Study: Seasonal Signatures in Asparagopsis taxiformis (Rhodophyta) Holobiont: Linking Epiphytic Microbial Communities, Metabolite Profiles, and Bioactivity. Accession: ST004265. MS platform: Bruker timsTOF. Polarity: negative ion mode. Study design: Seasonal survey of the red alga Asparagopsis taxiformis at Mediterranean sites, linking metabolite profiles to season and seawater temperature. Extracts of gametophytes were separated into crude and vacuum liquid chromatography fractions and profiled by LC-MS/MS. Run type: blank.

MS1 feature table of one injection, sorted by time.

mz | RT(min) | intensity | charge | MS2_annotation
540.8126 | 6.39 | 1.8e3 | - |
400.8688 | 6.41 | 2.3e4 | 1 |
375.8707 | 6.41 | 2.6e3 | - |
470.8400 | 6.42 | 1.9e3 | - |
367.8835 | 6.44 | 4.8e3 | 1 |
277.1850 | 6.50 | 4.1e4 | 1 |
188.9397 | 6.50 | 3.8e4 | - |
162.9604 | 6.50 | 4.8e3 | - |
423.1417 | 6.50 | 2.0e3 | - |
317.1775 | 6.52 | 2.2e3 | - |
270.9431 | 6.53 | 2.8e3 | - |
440.8612 | 6.55 | 9.6e3 | - |
355.8742 | 6.55 | 2.4e3 | - |
384.8769 | 6.55 | 2.2e3 | - |
294.9044 | 6.57 | 2.1e4 | - |
310.8784 | 6.57 | 5.3e3 | - |
628.7717 | 6.57 | 2.0e3 | - |
271.2286 | 6.59 | 5.4e3 | - |
416.8998 | 6.62 | 2.5e3 | - |
297.1539 | 6.64 | 1.1e4 | 1 |
718.7613 | 6.64 | 1.9e3 | - |
612.7979 | 6.66 | 4.7e3 | - |
522.8073 | 6.66 | 2.5e3 | - |
265.1484 | 6.68 | 2.5e4 | 1 |
824.7257 | 6.73 | 2.0e3 | - |
291.2006 | 6.75 | 3.2e4 | 1 |
331.1929 | 6.75 | 1.6e3 | - |
540.8168 | 6.81 | 1.7e3 | - |
395.2443 | 6.84 | 2.9e3 | - |
145.9711 | 6.84 | 1.6e3 | - |
122.9678 | 6.86 | 1.2e4 | - |
594.9644 | 6.86 | 5.1e3 | - |
416.8427 | 6.88 | 5.9e3 | - |
311.1693 | 6.89 | 3.3e4 | 1 |
457.1263 | 6.89 | 1.8e3 | - |
246.9430 | 6.91 | 2.0e3 | - |
134.9733 | 6.93 | 1.6e3 | - |
206.9504 | 6.95 | 1.4e4 | - |
309.1750 | 6.95 | 1.1e4 | - |
140.9784 | 6.97 | 4.5e3 | - |
305.2163 | 6.99 | 2.1e4 | 1 |
204.9137 | 6.99 | 5.4e3 | - |
350.8710 | 7.01 | 5.5e3 | - |
562.8005 | 7.01 | 2.0e3 | - |
274.1818 | 7.04 | 1.4e4 | 1 |
199.1707 | 7.08 | 7.2e3 | - |
353.2010 | 7.08 | 6.3e3 | - |
272.1658 | 7.10 | 2.1e3 | - |
325.1850 | 7.15 | 3.9e4 | 1 |
397.2278 | 7.15 | 3.5e3 | - |
471.1419 | 7.15 | 2.0e3 | - |
293.1789 | 7.21 | 1.6e4 | 1 |
319.2318 | 7.24 | 8.2e3 | 1 |
235.1343 | 7.24 | 3.1e3 | - |
227.2021 | 7.37 | 9.9e3 | 1 |
299.2597 | 7.38 | 2.0e3 | - |
339.2005 | 7.40 | 3.0e4 | 1 |
392.8570 | 7.42 | 2.7e3 | - |
653.3018 | 7.44 | 1.0e4 | 1 |
225.1866 | 7.44 | 9.1e3 | - |
337.2061 | 7.49 | 7.0e3 | - |
213.1865 | 7.54 | 4.5e3 | - |
473.2830 | 7.61 | 2.6e4 | 1 |
381.2323 | 7.61 | 4.5e3 | - |
321.2111 | 7.72 | 5.1e3 | - |
297.2443 | 7.75 | 2.4e3 | - |
263.1660 | 7.84 | 4.2e3 | - |
118.9519 | 7.84 | 2.8e3 | - |
286.8912 | 7.86 | 3.0e3 | - |
313.2755 | 7.87 | 3.6e3 | - |
239.2022 | 7.91 | 1.3e4 | 1 |
233.1554 | 7.91 | 4.2e3 | - |
253.2178 | 7.93 | 1.8e4 | 1 |
246.8988 | 7.97 | 3.9e3 | - |
205.1601 | 7.99 | 3.2e4 | 1 |
352.8641 | 8.01 | 3.5e3 | - |
227.2021 | 8.05 | 1.1e5 | 1 |
180.9265 | 8.06 | 1.8e3 | - |
241.2177 | 8.12 | 1.3e4 | 1 |
250.1456 | 8.14 | 3.4e3 | - |
443.1421 | 8.19 | 2.7e3 | - |
205.1601 | 8.30 | 2.5e5 | 1 |
575.2050 | 8.30 | 2.0e3 | - |
295.2648 | 8.32 | 6.2e3 | - |
253.2179 | 8.38 | 2.0e5 | 1 |
433.3327 | 8.38 | 2.4e3 | - |
681.6240 | 8.43 | 1.7e3 | - |
511.2517 | 8.45 | 2.0e3 | - |
535.2124 | 8.46 | 3.2e3 | - |
241.2177 | 8.54 | 1.2e5 | 1 |
353.3066 | 8.59 | 2.8e4 | 1 |
343.2681 | 8.61 | 3.0e3 | - |
327.1799 | 8.61 | 2.4e3 | - |
134.9733 | 8.61 | 2.4e3 | - |
680.6205 | 8.63 | 3.3e3 | - |
119.9472 | 8.63 | 1.8e3 | - |
949.6109 | 8.65 | 1.6e3 | - |
469.2396 | 8.67 | 4.5e3 | - |
341.3069 | 8.67 | 3.9e3 | - |
156.9552 | 8.67 | 1.8e3 | - |
484.3063 | 8.69 | 1.3e4 | - |
487.2049 | 8.72 | 2.0e3 | - |
279.2334 | 8.74 | 3.1e4 | 1 |
305.1980 | 8.77 | 4.1e4 | 1 |
718.6019 | 8.79 | 1.6e3 | - |
283.2650 | 8.82 | 2.0e4 | 1 |
351.2911 | 8.82 | 1.4e4 | 1 |
534.3034 | 8.82 | 9.1e3 | - |
267.2335 | 8.85 | 4.2e4 | 1 |
369.2811 | 8.85 | 4.3e3 | - |
341.2706 | 8.85 | 3.5e3 | - |
429.2479 | 8.89 | 8.6e3 | 1 |
468.2342 | 8.92 | 2.1e3 | - |
717.6008 | 8.92 | 1.7e3 | - |
521.2203 | 8.94 | 2.2e3 | - |
489.2690 | 8.96 | 3.4e3 | 1 |
116.9727 | 8.96 | 2.5e3 | - |
381.3744 | 8.99 | 7.9e3 | 1 |
467.2314 | 8.99 | 6.3e3 | - |
465.2248 | 8.99 | 4.4e3 | - |
255.2335 | 9.01 | 1.8e6 | 1 | C16H31O2-
585.5295 | 9.01 | 4.2e4 | 1 |
295.2264 | 9.01 | 9.1e3 | - |
323.2208 | 9.01 | 8.2e3 | - |
337.2365 | 9.01 | 4.7e3 | - |
313.1923 | 9.01 | 4.2e3 | - |
729.6270 | 9.01 | 3.8e3 | - |
305.2493 | 9.01 | 2.0e3 | - |
487.1941 | 9.01 | 2.0e3 | - |
411.1703 | 9.01 | 1.9e3 | - |
658.2780 | 9.04 | 5.8e3 | 1 |
672.2938 | 9.04 | 4.5e3 | 1 |
284.2617 | 9.04 | 1.8e3 | - |
329.2888 | 9.10 | 1.5e5 | 1 |
489.1909 | 9.10 | 1.9e3 | - |
313.0792 | 9.13 | 8.4e3 | 1 |
165.0412 | 9.13 | 3.0e3 | - |
410.2668 | 9.16 | 3.4e3 | - |
281.2494 | 9.23 | 2.6e5 | 1 |
611.5447 | 9.26 | 7.8e3 | 1 |
468.2896 | 9.29 | 1.0e4 | - |
640.3041 | 9.29 | 4.3e3 | 1 |
476.2765 | 9.29 | 4.2e3 | 1 |
496.2826 | 9.29 | 3.3e3 | - |
680.3186 | 9.29 | 1.9e3 | - |
678.2779 | 9.29 | 1.7e3 | - |
676.2799 | 9.32 | 4.6e3 | - |
332.2937 | 9.32 | 2.4e3 | - |
686.3093 | 9.35 | 6.9e4 | 1 |
367.3588 | 9.35 | 3.8e4 | 1 |
700.3250 | 9.35 | 3.3e4 | 1 | C37H43FN7O6-
977.6428 | 9.35 | 1.1e4 | 1 |
516.2886 | 9.35 | 8.3e3 | 1 |
964.6299 | 9.35 | 3.4e3 | - |
269.2491 | 9.37 | 1.1e5 | 1 |
917.6208 | 9.37 | 5.0e3 | 1 |
599.5451 | 9.37 | 4.9e3 | 1 |
447.2388 | 9.37 | 2.8e3 | - |
470.2615 | 9.37 | 2.5e3 | - |
391.0220 | 9.37 | 2.1e3 | - |
407.2660 | 9.40 | 1.2e5 | 1 |
444.2450 | 9.40 | 1.7e4 | - |
556.3021 | 9.40 | 2.1e3 | - |
467.2873 | 9.42 | 2.9e4 | - |
953.5974 | 9.42 | 3.5e3 | 1 |
677.2835 | 9.42 | 1.6e3 | - |
963.6269 | 9.45 | 6.2e3 | - |
453.2716 | 9.47 | 3.4e4 | 1 |
443.2428 | 9.49 | 5.2e4 | - |
445.2402 | 9.49 | 2.5e4 | 1 |
456.2737 | 9.49 | 4.1e3 | - |
469.2879 | 9.49 | 3.5e3 | - |
626.2729 | 9.49 | 2.4e3 | - |
307.2652 | 9.51 | 6.1e3 | - |
313.0786 | 9.54 | 2.0e3 | - |
435.2973 | 9.61 | 1.9e3 | - |
393.3743 | 9.63 | 2.6e3 | - |
720.2960 | 9.65 | 2.4e3 | - |
328.2864 | 9.65 | 2.0e3 | - |
100.9338 | 9.67 | 2.0e3 | - |
658.2789 | 9.69 | 4.4e3 | 1 |
118.9185 | 9.71 | 3.2e3 | - |
421.2819 | 9.71 | 1.7e3 | - |
242.1766 | 9.73 | 2.3e3 | - |
311.2961 | 9.75 | 6.0e3 | - |
406.2825 | 9.75 | 3.0e3 | - |
295.2650 | 9.77 | 2.0e5 | 1 |
625.5606 | 9.77 | 5.7e3 | 1 |
369.3013 | 9.79 | 2.0e3 | - |
415.3221 | 9.85 | 3.1e3 | - |
563.2496 | 9.85 | 1.9e3 | - |
441.2633 | 9.87 | 5.7e3 | - |
811.5129 | 9.89 | 1.8e3 | - |
134.8949 | 9.89 | 1.8e3 | - |
682.3330 | 9.89 | 1.8e3 | - |
297.2797 | 9.89 | 1.7e3 | - |
365.2655 | 9.98 | 4.2e3 | - |
283.2648 | 10.01 | 1.0e6 | 1 |
613.5604 | 10.01 | 2.9e4 | 1 |
351.2525 | 10.01 | 4.4e3 | - |
757.6574 | 10.01 | 4.3e3 | - |
341.2233 | 10.01 | 2.3e3 | - |
442.2659 | 10.01 | 1.8e3 | - |
720.2952 | 10.07 | 6.3e3 | 1 |
710.2666 | 10.07 | 2.1e3 | - |
761.5428 | 10.09 | 6.3e3 | 1 |
747.5276 | 10.09 | 6.1e3 | 1 |
701.5243 | 10.09 | 1.6e3 | - |
678.2781 | 10.09 | 1.6e3 | - |
686.3093 | 10.12 | 7.1e4 | 1 |
700.3250 | 10.12 | 2.6e4 | 1 |
395.3899 | 10.12 | 9.1e3 | 1 |
309.2806 | 10.12 | 2.9e3 | - |
391.0221 | 10.12 | 2.5e3 | - |
737.4977 | 10.12 | 2.4e3 | 1 |
392.3126 | 10.12 | 2.1e3 | - |
640.3039 | 10.12 | 1.8e3 | - |
476.2769 | 10.12 | 1.6e3 | - |
823.5580 | 10.15 | 4.5e4 | 1 |
777.5524 | 10.15 | 6.8e3 | 1 |
837.5737 | 10.18 | 4.8e4 | 1 |
813.5289 | 10.18 | 1.5e4 | 1 |
452.2949 | 10.18 | 3.8e3 | - |
626.2722 | 10.18 | 3.5e3 | - |
332.2960 | 10.18 | 1.8e3 | - |
112.9858 | 10.22 | 3.8e4 | - |
668.3188 | 10.22 | 7.9e3 | 1 |
682.3344 | 10.22 | 3.2e3 | - |
481.3026 | 10.22 | 2.4e3 | - |
977.6426 | 10.22 | 2.3e3 | 1 |
963.6267 | 10.22 | 2.0e3 | 1 |
102.9570 | 10.22 | 1.7e3 | - |
182.9890 | 10.25 | 4.7e3 | - |
555.2674 | 10.25 | 3.0e3 | 1 |
732.2957 | 10.25 | 2.8e3 | - |
451.2936 | 10.28 | 1.3e4 | - |
351.2036 | 10.28 | 3.1e3 | - |
405.2868 | 10.30 | 6.3e3 | 1 |
465.3082 | 10.30 | 2.8e3 | - |
341.0049 | 10.30 | 2.5e3 | - |
654.3029 | 10.33 | 6.2e4 | 1 |
162.9827 | 10.33 | 2.4e4 | - |
534.3034 | 10.33 | 7.1e3 | - |
326.2708 | 10.36 | 4.5e3 | - |
353.3435 | 10.46 | 7.7e3 | 1 |
165.0412 | 10.49 | 1.8e4 | - |
313.0795 | 10.49 | 1.0e4 | - |
239.0604 | 10.49 | 8.9e3 | - |
375.2942 | 10.52 | 9.1e4 | - |
654.3033 | 10.52 | 6.0e4 | 1 |
484.3066 | 10.52 | 4.4e4 | 1 |
832.3243 | 10.52 | 5.2e3 | 1 |
359.0154 | 10.52 | 3.6e3 | - |
297.2804 | 10.52 | 3.0e3 | - |
773.5426 | 10.55 | 6.6e4 | 1 |
449.2949 | 10.55 | 6.3e4 | 1 |
787.5583 | 10.55 | 6.1e4 | 1 |
763.5139 | 10.55 | 2.2e4 | 1 |
727.5372 | 10.55 | 9.3e3 | 1 |
835.5578 | 10.55 | 8.1e3 | 1 |
377.2955 | 10.55 | 5.6e3 | - |
218.8313 | 10.55 | 3.2e3 | - |
811.5133 | 10.55 | 3.0e3 | 1 |
513.9064 | 10.55 | 2.1e3 | - |
790.5340 | 10.55 | 1.8e3 | - |
821.5427 | 10.58 | 8.6e3 | 1 |
216.8333 | 10.58 | 5.3e3 | - |
818.3085 | 10.58 | 4.7e3 | 1 |
607.4587 | 10.58 | 4.1e3 | 1 |
935.4156 | 10.58 | 2.3e3 | - |
389.3098 | 10.61 | 1.5e5 | 1 |
376.2969 | 10.61 | 2.7e4 | - |
849.5733 | 10.61 | 4.1e3 | 1 |
949.4318 | 10.61 | 1.7e3 | - |
925.3859 | 10.61 | 1.6e3 | - |
863.5897 | 10.64 | 4.3e3 | 1 |
621.4783 | 10.64 | 3.1e3 | - |
452.0187 | 10.64 | 2.1e3 | - |
367.2627 | 10.64 | 1.6e3 | - |
331.2884 | 10.68 | 8.7e3 | 1 |
598.5421 | 10.71 | 5.9e3 | 1 |
515.2821 | 10.71 | 5.7e3 | - |
328.2865 | 10.71 | 5.7e3 | - |
710.2662 | 10.71 | 5.0e3 | 1 |
419.1519 | 10.71 | 4.0e3 | 1 |
634.5190 | 10.71 | 3.6e3 | 1 |
839.5458 | 10.71 | 2.5e3 | 1 |
644.5477 | 10.71 | 2.5e3 | - |
838.5077 | 10.71 | 2.3e3 | - |
665.3170 | 10.71 | 1.6e3 | - |
511.2607 | 10.71 | 1.6e3 | - |
734.3098 | 10.74 | 5.7e3 | 1 |
479.3054 | 10.74 | 4.1e3 | 1 |
721.2989 | 10.74 | 4.1e3 | 1 |
682.3334 | 10.74 | 3.5e3 | - |
824.4911 | 10.74 | 2.8e3 | 1 |
299.0450 | 10.74 | 2.7e3 | - |
631.2895 | 10.74 | 2.4e3 | - |
755.5288 | 10.74 | 2.4e3 | 1 |
455.2719 | 10.74 | 1.8e3 | - |
680.3183 | 10.74 | 1.7e3 | - |
237.0987 | 10.74 | 1.6e3 | - |
718.3153 | 10.77 | 7.9e5 | 1 | C35H41FN9O7-
704.2997 | 10.77 | 6.5e5 | 1 |
312.2914 | 10.77 | 2.3e5 | 1 |
473.3856 | 10.77 | 2.3e5 | - |
509.3623 | 10.77 | 1.8e5 | 1 |
694.2709 | 10.77 | 1.2e5 | 1 |
533.3526 | 10.77 | 6.9e4 | 1 |
423.0278 | 10.77 | 3.8e4 | 1 |
551.3632 | 10.77 | 2.8e4 | 1 |
593.3744 | 10.77 | 2.0e4 | - |
611.3301 | 10.77 | 1.3e4 | 1 |
648.3114 | 10.77 | 1.1e4 | 1 |
668.3186 | 10.77 | 8.4e3 | 1 |
658.2920 | 10.77 | 7.7e3 | 1 |
677.4497 | 10.77 | 7.2e3 | 1 |
417.3410 | 10.77 | 7.0e3 | - |
569.3294 | 10.77 | 6.9e3 | 1 |
662.3284 | 10.77 | 6.1e3 | 1 |
705.5790 | 10.77 | 5.3e3 | 1 |
578.2694 | 10.77 | 5.0e3 | 1 |
614.3587 | 10.77 | 4.9e3 | 1 |
638.2882 | 10.77 | 4.9e3 | - |
366.1661 | 10.77 | 4.3e3 | - |
595.3778 | 10.77 | 4.2e3 | 1 |
536.3536 | 10.77 | 3.9e3 | 1 |
718.5992 | 10.77 | 3.1e3 | 1 |
814.4625 | 10.77 | 3.0e3 | 1 |
585.3609 | 10.77 | 2.7e3 | 1 |
174.0776 | 10.77 | 2.4e3 | - |
555.3102 | 10.77 | 2.4e3 | - |
446.2425 | 10.77 | 2.3e3 | - |
383.1752 | 10.77 | 2.3e3 | - |
320.9992 | 10.77 | 2.1e3 | - |
778.4858 | 10.77 | 2.1e3 | 1 |
601.3551 | 10.77 | 2.0e3 | - |
100.9338 | 10.77 | 1.9e3 | - |
129.0559 | 10.77 | 1.9e3 | - |
884.5469 | 10.77 | 1.7e3 | - |
236.1058 | 10.77 | 1.6e3 | - |
677.5502 | 10.80 | 5.9e4 | 1 |
587.3399 | 10.80 | 5.5e4 | 1 |
434.3092 | 10.80 | 3.6e4 | 1 |
475.3865 | 10.80 | 2.5e4 | - |
653.4595 | 10.80 | 2.0e4 | 1 |
535.4081 | 10.80 | 1.9e4 | 1 |
409.0123 | 10.80 | 1.5e4 | 1 |
598.2756 | 10.80 | 1.3e4 | 1 |
821.6467 | 10.80 | 7.0e3 | 1 |
357.3199 | 10.80 | 5.6e3 | 1 |
732.2949 | 10.80 | 4.9e3 | - |
343.0206 | 10.80 | 4.4e3 | - |
539.3268 | 10.80 | 4.0e3 | - |
537.3935 | 10.80 | 4.0e3 | 1 |
647.3070 | 10.80 | 3.9e3 | - |
611.3840 | 10.80 | 3.5e3 | - |
501.4170 | 10.80 | 3.1e3 | - |
517.2809 | 10.80 | 3.0e3 | - |
719.5510 | 10.80 | 3.0e3 | 1 |
121.0297 | 10.80 | 2.4e3 | - |
797.5530 | 10.80 | 2.1e3 | - |
708.2514 | 10.80 | 2.1e3 | - |
526.3133 | 10.80 | 2.0e3 | - |
773.6350 | 10.80 | 1.6e3 | - |
654.3029 | 10.83 | 6.6e4 | 1 |
701.5946 | 10.83 | 6.2e4 | 1 |
239.0781 | 10.83 | 2.9e4 | 1 |
641.5736 | 10.83 | 2.4e4 | - |
597.3685 | 10.83 | 9.1e3 | 1 |
620.4845 | 10.83 | 5.2e3 | - |
704.5727 | 10.83 | 5.1e3 | - |
403.3253 | 10.83 | 4.8e3 | - |
485.2719 | 10.83 | 4.7e3 | 1 |
633.2876 | 10.83 | 2.8e3 | 1 |
443.1420 | 10.83 | 2.5e3 | - |
343.2678 | 10.83 | 1.6e3 | - |
162.9827 | 10.86 | 1.8e4 | - |
365.1646 | 10.86 | 1.4e4 | - |
535.3528 | 10.86 | 1.1e4 | - |
534.3031 | 10.86 | 5.8e3 | - |
716.6014 | 10.86 | 5.2e3 | - |
723.4550 | 10.86 | 4.1e3 | - |
701.5421 | 10.86 | 3.9e3 | - |
221.0674 | 10.86 | 3.9e3 | - |
657.3356 | 10.86 | 3.5e3 | 1 |
731.4369 | 10.86 | 2.8e3 | - |
553.3117 | 10.86 | 2.4e3 | - |
682.6328 | 10.86 | 2.3e3 | - |
723.4983 | 10.86 | 2.0e3 | - |
721.4996 | 10.86 | 2.0e3 | - |
232.9251 | 10.86 | 1.9e3 | - |
728.6376 | 10.86 | 1.8e3 | - |
846.6398 | 10.86 | 1.8e3 | - |
644.5756 | 10.86 | 1.6e3 | - |
740.6410 | 10.90 | 3.0e3 | - |
510.2636 | 10.90 | 2.9e3 | - |
157.1236 | 10.90 | 2.8e3 | - |
732.3302 | 10.90 | 2.6e3 | - |
536.3831 | 10.90 | 2.4e3 | - |
